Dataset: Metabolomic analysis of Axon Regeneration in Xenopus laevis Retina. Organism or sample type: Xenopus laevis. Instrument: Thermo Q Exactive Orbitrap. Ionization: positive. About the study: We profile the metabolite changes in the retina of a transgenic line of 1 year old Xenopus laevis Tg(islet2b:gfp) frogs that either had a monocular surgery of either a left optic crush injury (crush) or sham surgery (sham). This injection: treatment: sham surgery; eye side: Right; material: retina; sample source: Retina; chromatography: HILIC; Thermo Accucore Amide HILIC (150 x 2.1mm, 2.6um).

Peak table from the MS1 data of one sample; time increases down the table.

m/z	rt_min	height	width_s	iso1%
270.3146	0.62	4.1e5	4	-
108.0809	0.62	4.1e5	4	-
251.1845	0.62	4.0e5	5	-
114.1277	0.62	4.0e5	4	-
495.0889	0.62	3.8e5	4	37
239.1480	0.62	3.8e5	4	-
274.1698	0.62	3.8e5	4	-
160.1328	0.62	3.7e5	4	-
428.3357	0.62	3.7e5	4	-
234.2039	0.62	3.7e5	4	-
342.3355	0.62	3.7e5	5	-
296.2423	0.62	3.7e5	4	-
465.2599	0.62	3.6e5	4	-
763.3775	0.62	3.6e5	4	-
91.0544	0.62	3.6e5	4	-
299.3051	0.62	3.5e5	4	-
336.2732	0.62	3.5e5	4	-
272.2939	0.62	3.4e5	7	-
172.1691	0.62	3.4e5	6	-
97.0763	0.62	3.4e5	4	-
677.3220	0.62	3.4e5	9	-
615.3247	0.62	3.4e5	4	-
462.2966	0.62	3.4e5	5	-
786.4741	0.62	3.4e5	4	46
405.2597	0.62	3.4e5	5	-
400.3045	0.62	3.3e5	4	-
250.2006	0.62	3.2e5	4	-
434.2654	0.62	3.2e5	4	-
554.3152	0.62	3.2e5	4	-
541.2601	0.62	3.2e5	4	-
268.2109	0.62	3.2e5	4	-
752.5131	0.62	3.2e5	4	-
101.1075	0.62	3.1e5	7	-
258.2782	0.62	3.1e5	4	-
122.0963	0.62	3.0e5	4	-
144.1379	0.62	3.0e5	5	-
350.1658	0.62	2.9e5	6	-
342.1008	0.62	2.9e5	4	-
129.1384	0.62	2.9e5	5	-
416.2839	0.62	2.9e5	4	-
